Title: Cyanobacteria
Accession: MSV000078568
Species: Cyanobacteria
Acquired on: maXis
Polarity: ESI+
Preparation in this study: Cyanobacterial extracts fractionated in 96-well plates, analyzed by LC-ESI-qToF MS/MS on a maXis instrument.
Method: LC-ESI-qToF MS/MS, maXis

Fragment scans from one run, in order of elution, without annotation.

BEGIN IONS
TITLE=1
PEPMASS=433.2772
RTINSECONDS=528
99.0870 5
121.1014 5
126.9638 6
135.1176 5
155.0852 5
171.1190 6
177.0562 6
185.1272 5
210.0683 6
211.1167 5
213.1574 4
218.1964 4
226.9582 9
229.1222 5
233.0978 5
242.0272 5
249.1319 5
254.1359 6
259.0230 5
261.0353 6
283.0877 5
291.1611 5
310.2056 6
316.2499 4
352.2450 5
371.0887 4
384.8318 5
386.1956 6
389.2642 7
391.1040 5
405.2897 4
419.7363 5
430.2466 5
431.2539 6
431.3197 6
433.2720 100
END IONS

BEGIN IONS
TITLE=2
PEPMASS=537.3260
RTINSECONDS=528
138.0640 8
189.1576 7
190.0263 6
196.0711 7
198.0995 5
201.0169 7
217.9789 5
230.0519 17
231.0618 7
248.0720 6
265.9621 6
268.1216 5
271.1086 6
275.0876 100
276.0915 13
285.2262 7
313.1711 6
316.1013 6
327.1540 6
341.1649 6
341.2421 6
351.2260 5
373.0966 7
386.2386 7
441.1068 6
442.0980 6
459.2682 6
461.2964 5
463.2606 5
479.2938 5
491.2274 5
533.8105 5
534.2613 6
534.3349 6
535.6515 6
537.3184 70
END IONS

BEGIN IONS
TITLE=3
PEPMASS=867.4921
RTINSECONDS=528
277.0837 40
278.0872 7
359.1611 31
360.1658 9
413.2065 3
427.2248 15
428.2286 6
445.2357 100
446.2391 34
447.2390 9
END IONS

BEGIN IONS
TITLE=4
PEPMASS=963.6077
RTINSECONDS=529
231.0623 9
275.0896 3
285.2193 53
286.2221 8
493.2927 100
494.2954 44
495.2985 6
537.3161 3
END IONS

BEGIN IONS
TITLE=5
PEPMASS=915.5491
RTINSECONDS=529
217.1565 3
231.0623 5
277.0833 22
278.0859 8
285.2183 22
286.2253 4
359.1602 30
360.1635 6
427.2239 12
428.2279 4
445.2352 100
446.2396 29
447.2411 6
493.2914 36
494.2939 12
495.2938 2
END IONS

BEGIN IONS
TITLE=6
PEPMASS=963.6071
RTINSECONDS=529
231.0635 8
285.2191 49
286.2218 7
493.2924 100
494.2952 30
495.2956 4
537.3150 4
END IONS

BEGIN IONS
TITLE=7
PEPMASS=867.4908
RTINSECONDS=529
166.0952 2
217.1534 3
274.1625 2
275.1052 5
277.0833 28
278.0881 9
279.0902 3
279.1800 2
280.0919 3
285.2135 2
296.0410 2
302.1367 2
326.3419 2
359.1608 26
360.1634 11
400.9938 2
414.9344 2
427.2238 21
428.2217 10
444.9900 2
445.2339 100
446.2381 35
447.2413 4
461.2320 3
462.2372 3
467.2482 2
469.2641 2
865.3516 3
END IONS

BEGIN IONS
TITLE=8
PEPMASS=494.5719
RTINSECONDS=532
123.0831 4
125.0583 4
143.0308 4
149.1333 4
178.9951 4
189.0895 4
203.1969 4
217.1720 4
218.0910 3
222.0651 3
265.0902 3
268.1384 4
270.3166 3
285.2167 6
288.9203 4
308.1414 4
331.0912 4
333.9511 4
334.8136 3
345.2361 4
356.9074 4
364.2014 3
383.1205 4
388.2329 4
391.2150 5
413.2222 4
416.2783 4
420.1980 4
429.1595 3
435.2791 4
441.7056 4
448.3033 3
450.2344 3
459.3118 4
492.3053 4
494.5660 100
END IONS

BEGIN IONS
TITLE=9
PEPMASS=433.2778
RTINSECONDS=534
110.1119 3
144.0947 2
152.0421 3
173.1012 2
177.0539 2
185.0310 2
191.1037 2
193.1230 2
202.1486 2
222.8696 3
225.0916 2
226.9524 4
232.0390 2
235.1142 3
237.0806 2
266.1087 3
283.1319 2
292.1985 2
301.2157 2
330.2119 2
347.2322 2
351.2081 3
354.1983 2
358.3456 2
393.8372 2
416.2540 2
417.1153 3
419.1176 2
430.2405 2
430.3850 2
431.2567 18
433.2726 100
END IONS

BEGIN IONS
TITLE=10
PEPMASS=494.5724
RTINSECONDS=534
131.0875 5
159.1142 5
159.9840 5
175.0680 5
199.0423 5
201.0183 5
205.0110 5
219.0237 5
226.9446 5
231.0608 5
242.2889 6
243.2150 6
248.7619 7
270.3199 6
273.1183 5
285.2153 5
293.1177 6
295.7200 6
297.1249 5
312.2356 5
319.1986 6
342.9914 5
358.1991 5
363.8711 7
391.1678 5
425.1449 5
426.7222 7
438.1448 5
445.2598 5
447.2483 6
453.4063 5
474.2017 6
475.1426 5
483.8151 5
487.2006 5
494.5663 100
END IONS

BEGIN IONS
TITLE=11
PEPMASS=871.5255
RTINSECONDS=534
191.0129 2
199.0311 2
226.0610 5
227.0689 6
228.0765 2
239.0694 7
241.0132 2
269.1167 2
278.0867 3
279.0992 12
280.1067 4
285.2190 2
295.1352 3
296.0990 4
297.1100 45
298.1140 10
313.0808 2
323.1309 2
419.2570 7
433.2723 3
443.0897 2
443.2145 2
444.2300 3
445.2628 3
446.2585 3
447.2518 100
447.3164 6
447.3622 2
448.2545 34
449.2625 18
450.2741 6
457.3374 2
465.2339 2
466.2278 3
488.2659 2
871.5141 8
END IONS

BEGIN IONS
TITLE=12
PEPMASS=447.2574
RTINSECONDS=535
213.0533 5
226.0583 3
227.0669 4
239.0679 13
240.0702 3
269.1164 2
279.0995 15
280.1017 4
295.1313 12
296.1011 3
296.1353 3
297.1106 100
298.1141 33
299.1167 4
323.1269 2
419.2574 8
420.2609 2
431.2539 13
432.2613 10
445.2695 2
447.2514 40
END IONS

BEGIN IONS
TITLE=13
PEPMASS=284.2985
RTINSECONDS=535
102.0890 65
126.9660 73
128.1551 67
134.1055 70
139.1160 55
145.1016 71
149.1330 65
163.1560 56
165.0299 82
166.0798 80
169.0995 67
170.0792 80
173.0379 73
173.1060 67
173.1348 64
173.7849 89
191.0675 68
199.1120 56
201.0912 82
201.1985 56
206.0491 62
213.1573 68
217.1480 85
223.1008 100
227.1111 71
228.1350 68
241.0972 76
241.2382 67
245.1208 85
245.8942 74
266.2899 77
267.2326 70
269.8254 56
282.1776 74
282.2210 77
282.2890 85
END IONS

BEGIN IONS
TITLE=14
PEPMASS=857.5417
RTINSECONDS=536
131.0485 3
158.9646 3
214.0999 3
227.9727 3
228.0869 3
238.0555 3
247.1129 3
269.9692 3
297.1140 4
302.3097 3
372.3549 3
381.2287 3
427.2517 3
428.2684 3
431.2140 3
431.2566 13
431.7434 4
432.2578 3
433.2709 100
433.3405 3
434.1162 3
434.2754 35
435.2744 8
436.2859 3
447.2393 3
448.2505 3
451.1957 3
477.1305 3
481.2694 3
509.2143 3
599.7867 3
629.2770 3
679.7436 3
749.3093 3
853.5621 3
855.4614 3
END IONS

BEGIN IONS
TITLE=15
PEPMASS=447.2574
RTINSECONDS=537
213.0549 4
226.0592 4
227.0664 3
239.0669 8
269.1152 3
279.0976 10
280.1041 3
295.1325 3
296.1015 6
297.1095 100
298.1121 26
323.1281 4
419.2549 10
420.2586 3
431.2563 10
445.2413 2
445.2704 3
END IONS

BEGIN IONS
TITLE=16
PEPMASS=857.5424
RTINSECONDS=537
107.0877 6
228.9627 5
234.1534 5
261.2218 5
277.0877 8
281.1188 4
295.1344 6
317.2452 5
329.2210 5
384.2425 4
399.3297 5
403.1290 4
431.2540 45
432.2651 17
433.2715 100
434.2723 44
435.2740 11
439.3202 5
440.3004 6
440.3630 5
441.3367 4
441.3743 4
443.2203 7
445.2181 5
446.2337 5
446.2968 5
448.2684 4
449.2406 9
456.2109 5
463.2940 5
464.2849 5
483.1751 4
549.3307 4
577.8471 4
667.6302 5
855.4568 6
END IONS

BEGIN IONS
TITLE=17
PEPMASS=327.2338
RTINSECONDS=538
105.0667 63
151.1158 76
172.0996 58
185.8575 50
201.0436 73
257.2104 58
267.1225 50
278.9212 50
284.3017 46
286.3110 45
323.8091 53
325.1972 58
325.2659 100
END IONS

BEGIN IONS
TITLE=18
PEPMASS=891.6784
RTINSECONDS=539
135.0755 8
163.1411 8
190.0595 7
214.0595 15
227.0678 10
231.1485 8
252.8814 8
253.1220 9
269.0795 8
281.1193 7
291.2630 8
295.1725 7
329.0843 8
331.0839 7
335.0284 7
337.1373 8
339.1575 10
369.1174 7
372.7551 8
405.2022 7
433.2661 10
438.7921 11
439.3159 29
440.3224 8
457.3291 100
457.3840 10
458.3286 42
459.3268 7
465.2510 9
477.2468 8
477.2907 7
479.3032 7
515.0795 7
616.2721 8
746.5782 8
888.6468 8
END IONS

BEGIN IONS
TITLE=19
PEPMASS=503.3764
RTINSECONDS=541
160.1221 5
177.1117 5
181.0160 6
187.1472 6
200.0876 6
216.9222 5
232.1081 6
259.1253 5
283.0339 6
292.3133 7
308.1825 7
324.7222 7
338.1605 8
346.1968 6
347.0977 6
347.2979 5
351.2406 6
356.9123 6
377.1283 6
391.1470 6
391.2966 5
431.1273 6
431.1727 6
433.2644 13
435.2925 5
436.2959 5
437.2310 6
440.7804 5
457.2773 5
460.3049 5
461.2676 7
467.2225 5
485.1980 5
501.3348 15
501.8183 6
503.3695 100
END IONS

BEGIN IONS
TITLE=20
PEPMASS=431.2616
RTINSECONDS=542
69.8800 12
128.1460 9
151.0811 10
152.0515 14
153.0618 10
154.1496 10
155.1842 10
158.9623 23
176.0802 9
176.1488 10
177.0640 9
177.0984 10
203.1821 11
225.0505 10
226.9493 100
233.1219 10
241.7824 9
256.1097 11
267.1511 9
273.8877 11
291.1371 10
296.0785 11
311.2086 10
351.1473 9
361.2059 9
362.9461 10
392.3208 10
399.0828 9
413.2412 9
415.2503 9
416.3502 9
417.2492 10
423.1229 9
428.1857 11
429.2431 29
429.3197 25
END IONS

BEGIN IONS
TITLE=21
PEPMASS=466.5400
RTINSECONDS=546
119.0865 8
137.1376 7
187.0732 11
189.0925 10
190.0982 10
203.1036 7
244.8693 9
247.0981 8
265.9662 9
302.2242 8
345.1958 9
377.2098 9
391.3021 7
399.7368 9
407.2968 10
418.3035 8
427.1956 7
432.3282 8
463.3233 13
463.7960 11
464.1792 8
464.2435 7
466.5371 100
END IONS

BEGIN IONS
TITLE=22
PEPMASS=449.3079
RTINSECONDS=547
136.0835 7
161.0252 7
171.0646 9
176.0752 8
183.1136 7
190.0951 7
205.0878 7
209.0083 7
211.1574 10
232.9614 7
237.1233 7
241.8448 9
243.0317 12
259.1451 7
266.0045 7
275.0357 7
282.1144 9
343.9611 10
344.0128 9
356.2347 7
365.3414 7
379.1530 8
381.2979 11
401.2136 8
402.9656 7
405.3062 8
407.2699 8
415.1093 8
417.2752 100
417.3425 9
418.2825 32
430.2772 7
435.2953 7
446.7977 7
447.2912 8
449.3021 82
END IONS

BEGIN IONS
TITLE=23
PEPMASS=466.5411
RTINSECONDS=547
133.1003 71
140.8445 74
140.9886 79
149.0213 67
149.1380 53
158.9660 82
176.1545 53
187.0559 74
189.0839 56
193.0813 62
199.1123 73
215.1060 74
217.1571 62
243.2924 53
243.9914 53
245.1586 82
255.1747 55
267.1354 92
267.1679 68
277.1489 62
295.0526 68
323.0966 58
327.9622 68
335.1812 55
338.7030 79
361.1575 83
369.1402 61
389.2724 53
398.8690 100
428.3555 61
443.2332 58
446.3759 61
456.2284 67
463.3089 83
463.7700 82
464.2797 61
END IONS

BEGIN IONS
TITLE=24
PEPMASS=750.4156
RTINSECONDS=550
189.1277 6
202.1654 8
226.9526 6
235.1353 6
255.0952 6
260.1745 5
262.9200 6
265.9623 5
282.1445 7
301.1623 5
309.2671 6
319.0738 6
324.1205 6
325.0923 6
399.1631 6
417.3018 6
441.0152 5
442.3412 5
469.2919 6
471.1463 5
575.5302 5
624.3813 5
631.4399 6
649.0129 6
665.2879 5
683.4407 5
694.3476 5
695.3270 5
706.6614 6
709.3792 100
710.3815 70
711.3804 55
712.3823 37
713.3881 9
747.4427 5
750.4072 6
END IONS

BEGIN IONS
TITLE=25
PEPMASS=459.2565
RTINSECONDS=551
151.0768 6
161.0558 5
161.0937 5
165.0534 5
175.1472 8
177.0910 6
189.1609 5
207.9110 5
209.1871 5
241.0597 5
275.0682 9
307.2981 5
317.1788 5
321.1611 7
330.1507 5
331.1676 5
395.0788 5
395.2921 6
396.3052 17
397.1623 5
399.3463 6
412.2344 12
413.2182 9
414.2157 6
417.2777 7
417.3713 5
427.2268 11
427.3521 5
428.2421 7
429.2371 28
445.3746 19
456.2878 9
457.2128 11
457.2791 8
457.3333 7
459.2543 100
END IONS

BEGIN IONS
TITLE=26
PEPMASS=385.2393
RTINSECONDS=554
129.9913 3
145.0994 4
151.9781 4
157.9963 3
162.9021 3
175.0784 3
177.1676 4
199.0730 3
201.0379 4
211.1690 4
214.0157 3
215.0564 4
227.1264 5
233.1589 4
246.0506 4
249.1416 5
251.0962 4
256.1007 4
286.3085 4
287.1230 9
307.2300 4
309.2147 4
323.8662 3
324.0596 4
343.1365 5
345.1803 4
346.2571 4
357.1970 5
367.1888 4
367.2155 3
382.3998 5
382.4378 12
383.1862 3
383.2780 4
383.4500 10
385.2348 100
END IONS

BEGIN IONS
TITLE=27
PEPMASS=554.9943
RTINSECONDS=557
211.1485 7
225.1618 4
226.9495 4
253.1583 6
289.1337 5
299.2016 23
300.2040 8
307.0884 5
321.1826 100
322.1866 14
323.1931 6
335.1763 7
357.1580 23
358.1638 6
359.1571 8
360.1673 5
395.1302 6
401.1069 16
401.1777 4
403.1031 14
437.0861 20
438.0888 4
439.0854 24
440.0894 5
441.0872 6
455.2894 4
473.0643 6
475.0571 10
476.0619 5
477.0598 5
517.0137 5
519.0084 5
521.0031 5
552.3661 7
553.3210 9
554.9879 9
END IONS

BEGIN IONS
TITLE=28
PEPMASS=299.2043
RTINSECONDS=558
95.0867 7
109.1033 7
138.0618 9
153.0572 10
155.0854 8
175.0799 7
183.1190 8
184.8847 8
198.0998 6
209.0112 9
219.9907 7
228.1465 18
230.1388 9
237.1478 14
246.1537 6
255.1620 9
255.7700 6
256.2623 100
257.2690 28
279.2635 6
292.8381 7
297.1075 6
297.2026 18
END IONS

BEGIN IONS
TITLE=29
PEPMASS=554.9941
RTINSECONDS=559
155.0861 5
169.1013 5
211.1473 6
225.1654 6
243.1360 4
253.1579 7
299.1996 29
300.2030 9
301.2054 4
321.1841 100
322.1851 17
323.1971 4
324.2032 5
335.1792 6
337.1686 4
357.1595 43
358.1608 10
359.1561 14
360.1681 5
393.1360 4
395.1392 9
396.1386 5
401.1071 17
402.1136 8
403.1073 17
437.0856 17
438.0866 10
439.0846 23
440.0901 8
441.0882 8
443.1001 4
475.0580 7
519.0139 14
521.0142 9
552.3574 9
553.3121 27
END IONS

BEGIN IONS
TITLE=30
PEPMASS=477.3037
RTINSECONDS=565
91.0548 4
135.0778 4
138.1391 5
170.0302 4
197.0927 4
204.1769 5
205.0737 4
217.0307 10
270.0941 5
286.2144 4
302.2100 4
312.3305 4
323.1898 4
338.1431 4
339.6673 4
343.2309 5
348.2007 4
371.4038 4
395.2959 4
415.2621 24
417.2806 11
436.2637 4
437.2436 4
439.2119 5
446.6929 4
451.2432 5
457.2096 4
457.2548 4
460.7289 5
474.2741 4
474.3143 5
474.8168 9
475.2817 82
475.3942 5
475.7761 4
477.2986 100
END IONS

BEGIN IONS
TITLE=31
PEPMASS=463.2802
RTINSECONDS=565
135.1172 50
150.0242 46
169.0222 75
175.0390 55
188.0782 58
204.1200 51
217.1192 55
221.9405 50
240.0593 49
257.1307 71
317.2174 64
320.1913 60
325.8717 56
329.2252 56
330.2154 59
367.2577 54
371.2581 51
383.2022 56
383.3425 55
385.2405 50
386.2433 51
389.2531 52
389.7401 51
397.2531 49
398.7063 65
415.2881 50
418.2175 70
423.7056 62
428.7225 50
430.2569 49
447.8167 48
452.2626 55
460.7930 60
461.2631 90
461.3015 55
463.2765 100
END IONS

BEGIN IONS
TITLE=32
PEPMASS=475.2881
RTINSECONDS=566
121.1034 1
122.1042 1
123.1246 1
126.1017 1
133.1000 2
135.1190 2
175.0726 1
183.0565 2
192.1140 1
197.0567 1
200.9515 2
203.0714 2
214.2248 1
223.0737 2
253.0895 2
257.2319 1
286.1494 1
301.1822 1
318.1848 1
340.2054 1
349.1397 1
352.1323 1
408.2071 2
409.0399 1
415.2586 13
416.2615 4
417.2701 2
418.2770 2
435.3273 2
454.2980 2
460.2958 2
473.0520 1
473.1956 4
473.3082 5
473.3359 3
475.2812 100
END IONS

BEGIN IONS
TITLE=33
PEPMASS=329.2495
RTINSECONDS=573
174.0298 6
194.8976 5
286.2859 6
295.2896 5
327.2193 3
329.2458 100
END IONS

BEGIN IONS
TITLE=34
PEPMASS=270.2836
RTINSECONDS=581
135.0078 80
158.9729 76
189.1707 88
217.1182 80
219.1994 92
251.2057 100
267.1539 76
END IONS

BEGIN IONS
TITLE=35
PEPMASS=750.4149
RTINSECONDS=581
218.1811 3
226.9516 3
231.1807 3
238.9340 3
247.2074 3
251.1016 3
282.9095 3
294.9489 3
312.3220 3
321.2057 3
323.1526 3
355.7790 3
399.2610 3
405.0282 3
413.1985 3
414.1959 3
440.2323 3
561.2792 3
572.6573 3
597.3166 3
632.3663 3
683.3998 3
684.4356 3
695.4556 3
708.9409 3
709.3773 100
710.3799 57
711.2745 3
711.3785 63
712.3815 27
713.3762 6
714.3671 3
732.5677 3
736.4675 3
747.4591 4
747.5178 3
END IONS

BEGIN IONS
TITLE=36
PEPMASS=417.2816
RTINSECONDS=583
153.1057 33
167.0778 37
175.1254 38
177.2152 28
189.0607 29
195.1634 29
197.1131 66
209.1882 32
211.1302 100
215.1054 36
217.1818 83
226.1772 38
235.8549 33
237.1808 42
251.1037 33
299.3254 36
311.3841 35
314.3098 37
334.2406 40
349.9155 31
354.8290 47
359.2031 33
369.2584 32
375.3729 29
396.3127 30
397.2444 39
401.3484 28
406.3654 47
415.3059 54
415.3425 30
415.3853 24
417.2765 33
END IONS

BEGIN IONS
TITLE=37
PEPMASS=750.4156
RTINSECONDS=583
107.0383 3
107.9732 4
186.1761 3
191.1216 3
203.2371 3
209.1277 3
211.1938 3
248.2008 3
251.1748 3
252.9460 3
283.2678 3
289.3370 3
293.2030 3
319.3267 3
351.2871 3
372.2825 3
402.2989 3
431.3861 3
450.4130 3
475.0615 3
480.5175 3
562.4749 3
631.5928 3
693.5389 3
694.5369 6
695.5297 3
695.6660 3
696.5536 4
709.4401 3
709.5693 100
710.5740 42
710.6644 3
711.5692 32
712.5693 20
713.5814 4
747.6548 3
END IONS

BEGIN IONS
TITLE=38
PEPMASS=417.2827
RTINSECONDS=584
69.9354 29
129.1039 27
149.0685 44
153.0920 29
157.0516 27
179.1359 39
182.1483 32
184.0580 44
187.1277 42
195.1643 30
197.1109 100
210.1130 29
211.1291 58
213.8632 27
217.1770 26
225.2560 27
233.1603 33
235.0913 35
245.0869 32
261.1149 35
274.0207 26
279.2078 29
280.2237 26
297.3514 26
302.2316 30
303.0904 29
321.2427 30
334.9938 45
338.2953 33
348.2955 32
349.2785 32
351.1970 27
358.3919 44
373.8659 26
END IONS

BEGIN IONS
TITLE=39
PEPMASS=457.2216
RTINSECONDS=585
156.8870 36
159.1615 42
161.1743 36
163.1210 35
175.1231 100
179.1333 33
188.1310 36
190.1513 42
197.1508 36
199.1054 60
201.1254 73
202.1146 40
203.2396 33
217.1809 42
232.1159 46
237.1927 37
252.0874 60
252.1832 34
254.0942 42
255.0870 35
257.2247 36
258.0714 36
265.0722 34
265.1737 36
267.0945 41
268.1120 38
273.8625 38
283.2272 36
289.1707 36
292.1400 43
292.1843 45
326.7639 45
409.1060 44
433.3580 33
437.3989 36
455.3979 68
END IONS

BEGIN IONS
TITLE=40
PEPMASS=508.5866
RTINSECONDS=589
93.0675 9
125.0939 7
149.0943 6
157.1145 9
183.0975 7
187.0478 7
207.0621 7
210.1234 6
213.0909 8
243.1155 6
253.2043 6
256.2634 7
257.2423 7
270.3132 7
284.8623 6
302.0749 7
306.9012 6
308.3404 6
383.0384 6
395.8222 6
397.2370 5
418.2946 6
421.2999 6
447.2607 8
453.8001 5
491.4089 6
492.5631 6
493.3565 7
506.2858 5
506.3896 6
506.5419 5
506.8465 6
508.5804 100
END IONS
